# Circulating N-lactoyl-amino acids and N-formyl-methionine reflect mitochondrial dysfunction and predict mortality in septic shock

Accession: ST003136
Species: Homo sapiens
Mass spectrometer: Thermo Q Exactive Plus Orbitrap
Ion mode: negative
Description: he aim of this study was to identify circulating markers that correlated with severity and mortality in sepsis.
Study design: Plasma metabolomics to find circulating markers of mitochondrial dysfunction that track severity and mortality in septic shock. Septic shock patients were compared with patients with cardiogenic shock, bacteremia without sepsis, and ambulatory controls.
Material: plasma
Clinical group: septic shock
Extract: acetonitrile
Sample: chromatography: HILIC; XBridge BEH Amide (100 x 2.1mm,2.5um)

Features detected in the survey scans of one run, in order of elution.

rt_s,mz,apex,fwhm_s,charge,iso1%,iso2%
198,314.905,1.2e5,13,-,-,-
198,296.617,9.9e4,13,-,-,-
198,202.032,8.7e4,8,-,-,-
198,172.098,6.6e4,11,-,-,-
198,381.119,4.9e4,15,-,-,-
198,112.091,4.4e4,8,-,-,-
199,330.919,5.8e5,16,1,23,38
199,312.908,2.8e5,13,-,-,-
199,193.035,2.6e5,12,-,-,-
199,329.923,1.3e5,14,-,-,-
199,234.931,1.0e5,29,-,-,-
199,277.089,9.8e4,11,-,-,-
199,161.009,6.7e4,17,-,-,-
199,350.175,5.3e4,8,-,-,-
199,279.087,4.4e4,7,-,-,-
199,236.928,4.1e4,26,-,-,-
200,252.942,4.5e5,29,-,-,-
200,254.939,1.9e5,28,-,-,-
200,251.945,1.0e5,29,-,-,-
200,172.958,7.3e4,39,-,-,-
200,253.942,7.2e4,42,-,-,-
200,211.049,7.2e4,11,-,-,-
200,367.055,5.1e4,8,-,-,-
201,263.628,3.5e5,16,-,-,-
201,346.092,1.5e5,11,-,-,-
201,310.116,1.2e5,10,-,-,-
201,276.932,1.2e5,37,-,-,-
201,253.019,9.1e4,13,-,-,-
201,510.279,6.1e4,24,-,-,-
201,286.912,4.5e4,17,-,-,-
201,348.089,4.3e4,10,-,-,-
202,258.921,2.6e5,29,-,-,-
202,385.028,4.0e4,9,-,-,-
204,185.022,3.8e5,15,1,6,35
204,245.078,2.7e5,10,1,10,-
204,259.921,5.3e4,25,-,-,-
204,305.099,3.7e4,9,-,-,-
204,282.052,2.8e4,6,-,-,-
204,252.023,2.8e4,9,-,-,-
205,257.925,5.4e4,28,-,-,-
205,232.925,5.0e4,22,-,-,-
205,201.802,2.7e4,9,-,-,-
206,158.119,1.1e5,11,-,-,-
206,158.034,3.6e4,7,-,-,-
206,135.012,3.4e4,15,-,-,-
207,305.055,5.7e5,9,1,12,34
207,114.031,2.1e5,10,-,-,-
207,193.013,1.7e5,10,-,-,-
207,97.005,1.1e5,10,-,-,-
207,248.023,8.2e4,11,-,-,-
207,195.010,5.4e4,10,-,-,-
207,337.168,4.2e4,10,-,-,-
207,380.906,2.7e4,22,-,-,-
209,137.036,9.4e4,12,-,-,-
209,293.055,7.2e4,10,-,-,-
209,162.042,3.6e4,10,-,-,-
209,256.094,3.2e4,10,-,-,-
210,292.071,2.0e5,12,1,10,31
210,291.136,2.9e4,5,-,-,-
210,124.052,2.8e4,9,-,-,-
210,295.052,2.8e4,8,-,-,-
212,619.289,3.1e5,6,1,35,-
212,215.015,3.1e5,9,-,-,-
212,599.321,1.2e5,6,-,-,-
212,335.152,3.5e4,9,-,-,-
214,217.012,1.1e5,10,-,-,-
214,151.040,8.2e4,38,-,-,-
214,597.305,8.0e4,5,-,-,-
214,263.119,2.9e4,8,-,-,-
215,595.289,2.0e5,5,1,37,-
215,581.240,6.1e4,6,-,-,-
215,332.077,5.9e4,10,-,-,-
215,696.664,2.6e4,15,-,-,-
216,160.842,7.0e5,21,-,-,-
216,162.839,7.0e5,21,-,-,-
216,368.117,4.7e5,6,1,19,-
216,344.157,4.4e5,5,2,37,-
216,197.958,2.0e5,28,-,-,-
216,180.053,1.9e5,9,-,-,-
216,164.836,1.8e5,12,-,-,-
216,326.107,1.4e5,6,-,-,-
216,99.926,5.5e4,26,-,-,-
216,158.028,5.3e4,12,-,-,-
216,227.202,4.2e4,43,-,-,-
217,198.954,8.4e5,29,-,-,-
217,293.066,2.5e5,9,-,-,-
217,114.038,1.8e5,18,-,-,-
217,199.954,1.0e5,29,-,-,-
217,295.063,7.1e4,7,-,-,-
217,595.349,5.6e4,5,-,-,-
217,241.217,3.3e4,21,-,-,-
219,526.248,4.2e5,5,1,30,-
219,243.135,4.0e5,6,-,-,-
219,405.119,1.3e5,5,-,-,-
219,352.155,1.0e5,9,-,-,-
219,253.217,8.0e4,21,-,-,-
219,836.009,5.3e4,21,-,-,-
219,218.990,3.9e4,9,-,-,-
219,356.983,3.4e4,17,-,-,-
219,118.059,3.4e4,20,-,-,-
219,267.035,3.2e4,20,-,-,-
219,839.004,3.0e4,22,3,106,-
220,252.088,4.0e5,6,1,10,-
220,139.985,3.3e5,9,-,-,-
220,384.138,8.7e4,5,-,-,-
220,329.483,6.8e4,14,-,-,-
220,200.951,5.7e4,26,-,-,-
220,328.484,5.3e4,12,-,-,-
220,476.183,5.2e4,11,-,-,-
220,498.990,5.2e4,15,-,-,-
220,837.340,4.9e4,16,-,-,-
220,335.102,4.9e4,5,-,-,-
220,319.241,4.5e4,9,-,-,-
220,134.013,4.3e4,6,-,-,-
220,278.938,3.7e4,17,-,-,-
220,271.228,2.8e4,12,-,-,-
221,197.068,7.0e5,10,1,8,-
221,611.380,5.2e5,7,1,38,-
221,195.976,2.6e5,27,-,-,-
221,440.139,2.2e5,18,-,-,-
221,193.979,2.0e5,26,-,-,-
221,288.778,1.7e5,19,-,-,-
221,197.973,1.3e5,21,-,-,-
221,123.949,1.3e5,29,-,-,-
221,141.031,9.7e4,23,-,-,-
221,429.241,9.0e4,7,-,-,-
221,156.067,8.4e4,17,-,-,-
221,134.865,6.7e4,55,-,-,-
221,138.056,5.9e4,8,-,-,-
221,91.967,5.6e4,29,-,-,-
221,694.667,5.3e4,16,-,-,-
221,317.225,5.1e4,9,-,-,-
221,944.011,5.1e4,12,2,74,-
221,290.776,5.0e4,17,-,-,-
221,462.989,5.0e4,10,-,-,-
221,330.481,4.6e4,19,-,-,-
221,836.675,4.5e4,12,-,-,-
221,498.325,4.3e4,7,-,-,-
221,465.250,4.3e4,5,-,-,-
221,218.941,4.1e4,17,-,-,-
221,199.970,3.8e4,22,-,-,-
221,302.928,3.7e4,15,-,-,-
221,783.005,3.7e4,23,-,-,-
221,303.980,3.6e4,10,-,-,-
221,785.003,3.4e4,9,-,-,-
222,72.943,9.0e5,26,-,-,-
222,151.026,9.0e5,11,-,-,-
222,70.946,9.0e5,26,-,-,-
222,299.080,8.5e5,5,1,12,32
222,142.973,5.1e5,25,-,-,-
222,140.976,5.1e5,27,-,-,-
222,87.973,3.9e5,29,-,-,-
222,89.970,3.0e5,26,-,-,-
222,264.101,2.6e5,6,-,-,-
222,302.115,2.4e5,6,-,-,-
222,130.051,2.4e5,16,-,-,-
222,127.051,2.1e5,5,-,-,-
222,126.031,2.0e5,17,-,-,-
222,127.015,1.5e5,21,-,-,-
222,150.056,1.4e5,11,-,-,-
222,114.056,1.1e5,16,-,-,-
222,517.221,1.1e5,5,-,-,-
222,106.923,8.1e4,28,-,-,-
222,291.210,7.6e4,10,-,-,-
222,157.050,7.3e4,18,-,-,-
222,354.985,4.4e4,11,-,-,-
222,296.617,4.4e4,5,-,-,-
222,301.983,4.0e4,22,-,-,-
222,248.979,3.6e4,12,-,-,-
222,86.008,3.1e4,25,-,-,-
222,110.917,3.0e4,21,-,-,-
224,128.035,9.0e5,10,-,-,-
224,166.018,8.2e5,7,-,-,-
224,112.999,6.1e5,11,1,8,12
224,481.244,5.9e5,8,1,28,-
224,131.035,5.9e5,11,-,-,-
224,196.028,5.0e5,7,-,-,-
224,286.115,5.0e5,7,2,33,-
224,222.077,4.6e5,6,-,-,-
224,145.051,4.6e5,8,-,-,-
224,105.019,3.9e5,11,-,-,-
224,119.045,3.4e5,13,-,-,-
224,173.082,2.3e5,11,-,-,-
224,187.098,2.3e5,10,-,-,-
224,108.030,2.2e5,10,-,-,-
224,112.015,2.2e5,17,-,-,-
224,337.168,2.2e5,5,-,-,-
224,336.160,1.3e5,8,2,46,-
224,125.946,1.3e5,23,-,-,-
224,201.113,1.3e5,8,-,-,-
224,121.033,1.2e5,8,-,-,-
224,157.062,9.7e4,12,-,-,-
224,120.049,9.6e4,12,-,-,-
224,121.044,9.0e4,10,-,-,-
224,233.057,8.6e4,6,-,-,-
224,108.920,8.2e4,29,-,-,-
224,838.005,8.1e4,11,-,-,-
224,257.176,8.0e4,7,-,-,-
224,158.037,7.9e4,21,-,-,-
224,315.210,4.1e4,11,-,-,-
224,153.030,3.9e4,10,-,-,-
225,142.051,8.9e5,13,1,12,-
225,105.053,8.4e5,5,1,9,6
225,88.004,8.3e5,13,-,-,-
225,449.112,5.4e5,4,-,-,-
225,249.044,5.0e5,4,-,-,-
225,158.082,4.7e5,6,-,-,-
225,252.062,4.1e5,4,-,-,-
225,147.066,3.9e5,5,-,-,-
225,94.981,3.9e5,5,-,-,-
225,103.044,3.8e5,4,-,-,-
225,79.957,3.7e5,5,-,-,-
225,129.036,3.6e5,6,-,-,-
225,144.067,3.5e5,11,-,-,-
225,220.114,3.4e5,4,-,-,-
225,167.046,3.1e5,5,-,-,-
225,159.066,2.9e5,11,-,-,-
225,139.017,2.7e5,6,-,-,-
225,103.043,2.5e5,7,-,-,-
225,144.030,2.2e5,6,-,-,-
225,224.052,2.2e5,4,-,-,-
225,72.993,2.0e5,20,-,-,-
225,85.030,2.0e5,6,-,-,-
225,132.055,1.8e5,5,-,-,-
225,185.046,1.8e5,5,-,-,-
225,240.984,1.5e5,6,-,-,-
225,245.012,1.4e5,5,-,-,-
225,143.035,1.4e5,8,-,-,-
225,224.057,1.4e5,4,-,-,-
225,123.048,1.3e5,12,-,-,-
225,329.233,1.3e5,5,-,-,-
225,188.093,1.1e5,5,-,-,-
225,91.051,1.1e5,18,-,-,-
225,177.023,1.1e5,7,-,-,-
225,183.139,1.0e5,5,-,-,-
225,99.045,9.3e4,7,-,-,-
225,269.212,9.0e4,18,-,-,-
225,156.030,8.9e4,11,-,-,-
225,90.011,8.9e4,12,-,-,-
225,170.074,8.8e4,16,-,-,-
225,152.002,8.5e4,5,-,-,-
225,171.066,8.0e4,18,-,-,-
225,277.096,8.0e4,17,-,-,-
225,297.243,7.0e4,15,-,-,-
225,169.066,5.9e4,22,-,-,-
225,123.056,5.8e4,20,-,-,-
225,295.228,5.6e4,12,-,-,-
225,133.061,5.3e4,12,-,-,-
225,149.024,5.0e4,13,-,-,-
225,172.062,4.8e4,11,-,-,-
225,196.843,4.8e4,13,-,-,-
225,154.026,4.5e4,8,-,-,-
225,185.118,3.9e4,18,-,-,-
226,111.045,7.1e5,4,-,-,-
226,119.035,6.1e5,43,-,-,-
226,129.056,6.0e5,21,-,-,-
226,115.040,5.4e5,16,-,-,-
226,283.264,5.0e5,18,1,16,-
226,281.249,4.3e5,18,1,21,-
226,279.233,4.1e5,18,1,20,-
226,74.025,4.0e5,17,-,-,-
226,523.255,3.3e5,6,1,31,-
226,271.626,3.0e5,6,-,-,-
226,103.037,3.0e5,5,-,-,-
226,95.993,2.4e5,5,-,-,-
226,145.014,2.2e5,8,-,-,-
226,112.040,2.1e5,12,-,-,-
226,249.061,2.0e5,9,-,-,-
226,260.096,2.0e5,6,-,-,-
226,284.991,1.6e5,7,-,-,-
226,186.114,1.5e5,5,-,-,-
226,234.081,1.5e5,5,-,-,-
226,251.021,1.4e5,7,-,-,-
226,158.046,1.4e5,7,-,-,-
226,287.123,1.3e5,7,-,-,-
226,92.975,1.3e5,27,-,-,-
226,321.155,1.3e5,10,-,-,-
226,210.033,1.2e5,5,-,-,-
226,132.868,1.2e5,48,-,-,-
226,253.083,1.2e5,6,-,-,-
226,305.055,1.1e5,6,-,-,-
226,103.045,1.1e5,5,-,-,-
226,143.071,1.1e5,45,-,-,-
226,159.030,1.1e5,17,-,-,-
226,190.018,1.1e5,6,-,-,-
226,544.259,1.1e5,5,-,-,-
226,253.145,1.0e5,12,-,-,-
226,252.080,1.0e5,5,-,-,-
226,110.025,9.5e4,31,-,-,-
226,254.040,8.8e4,5,-,-,-
226,303.233,8.8e4,16,-,-,-
226,567.172,8.6e4,7,-,-,-
226,243.160,8.4e4,6,-,-,-
226,288.010,7.3e4,6,-,-,-
226,250.024,7.3e4,5,-,-,-
226,297.028,7.1e4,5,-,-,-
226,103.035,6.9e4,5,-,-,-
226,185.082,6.9e4,15,-,-,-
226,185.097,6.6e4,15,-,-,-
226,140.035,5.8e4,12,-,-,-
226,220.887,5.7e4,26,-,-,-
226,152.029,5.2e4,11,-,-,-
226,126.020,4.5e4,15,-,-,-
226,297.171,4.4e4,6,-,-,-
226,126.056,4.0e4,20,-,-,-
226,102.056,3.3e4,17,-,-,-
227,230.997,5.6e5,6,-,-,-
227,464.302,3.3e5,9,1,32,-
227,100.004,3.0e5,9,-,-,-
227,230.023,1.9e5,6,-,-,-
227,479.229,1.8e5,10,-,-,-
227,325.165,1.2e5,7,-,-,-
227,88.041,1.2e5,18,-,-,-
227,235.027,1.2e5,6,-,-,-
227,328.998,1.1e5,9,-,-,-
227,248.064,9.0e4,11,-,-,-
227,289.189,8.2e4,6,-,-,-
227,128.047,6.5e4,7,-,-,-
227,187.120,5.4e4,6,-,-,-
227,123.020,4.7e4,30,-,-,-
227,136.863,3.3e4,32,-,-,-
228,197.808,9.1e5,5,-,-,-
228,195.811,6.7e5,5,-,-,-
228,330.919,4.7e5,15,1,21,49
228,233.084,4.3e5,7,-,-,-
228,199.805,4.1e5,11,-,-,-
228,149.097,3.9e5,5,-,-,-
228,137.024,1.8e5,18,-,-,-
228,236.103,1.8e5,7,-,-,-
228,93.035,1.3e5,9,-,-,-
228,329.923,1.1e5,17,-,-,-
228,99.020,9.9e4,83,-,-,-
228,143.131,9.0e4,6,-,-,-
228,597.364,8.5e4,6,-,-,-
228,201.802,8.3e4,11,-,-,-
228,327.163,8.2e4,5,-,-,-
228,337.058,6.2e4,6,-,-,-
228,208.062,6.2e4,14,-,-,-
228,136.052,5.5e4,19,-,-,-
228,328.002,5.3e4,5,-,-,-
228,232.019,5.3e4,7,-,-,-
228,136.040,4.7e4,25,-,-,-
230,224.028,6.4e5,6,-,-,-
230,207.014,3.6e5,9,-,-,-
230,289.636,1.4e5,6,-,-,-
230,163.007,1.3e5,10,-,-,-
230,242.044,1.2e5,9,-,-,-
230,226.024,1.1e5,6,-,-,-
230,206.017,8.2e4,10,-,-,-
230,272.099,7.6e4,9,-,-,-
230,311.912,6.6e4,5,-,-,-
231,210.932,4.7e5,6,-,-,-
231,300.018,4.5e5,5,-,-,-
231,262.039,4.3e5,6,-,-,-
231,100.023,3.9e5,6,-,-,-
231,312.908,2.8e5,7,1,22,44
231,144.012,2.5e5,6,-,-,-
231,273.146,2.2e5,7,-,-,-
231,181.072,2.2e5,10,-,-,-
231,303.002,1.9e5,9,-,-,-
231,147.047,1.7e5,10,-,-,-
231,197.046,1.7e5,10,-,-,-
231,158.939,1.5e5,7,-,-,-
231,121.051,1.4e5,9,-,-,-
231,187.061,1.1e5,15,-,-,-
231,209.934,9.6e4,9,-,-,-
231,144.103,8.3e4,9,-,-,-
231,229.119,7.9e4,6,-,-,-
231,303.135,5.9e4,6,-,-,-
231,221.970,4.5e4,13,-,-,-
231,259.113,4.5e4,5,-,-,-
231,473.276,4.5e4,5,-,-,-
231,227.104,4.4e4,5,-,-,-
231,441.142,4.1e4,16,-,-,-
231,135.045,3.9e4,15,-,-,-
232,162.842,9.1e5,9,-,-,-
232,700.133,9.0e5,5,1,32,42
232,164.840,7.7e5,9,-,-,-
232,246.992,7.6e5,6,1,9,-
232,315.042,5.9e5,9,1,8,-
232,627.375,5.4e5,6,1,37,-
232,160.935,5.0e5,5,-,-,-
232,345.165,4.9e5,5,-,-,-
232,220.971,4.3e5,10,-,-,-
232,193.035,4.2e5,5,-,-,-
232,219.037,3.1e5,9,-,-,-
232,166.835,3.0e5,9,-,-,-
232,696.219,2.9e5,6,1,30,-
232,545.252,2.5e5,5,-,-,-
232,267.124,2.2e5,6,-,-,-
232,131.071,2.2e5,14,-,-,-
232,739.803,2.1e5,7,-,-,-
232,343.995,1.9e5,7,-,-,-
232,222.968,1.8e5,10,-,-,-
232,267.074,1.7e5,8,-,-,-
232,238.913,1.6e5,5,-,-,-
232,168.832,1.6e5,7,-,-,-
232,441.083,1.5e5,4,-,-,-
232,195.053,1.5e5,4,-,-,-
232,334.660,1.5e5,5,-,-,-
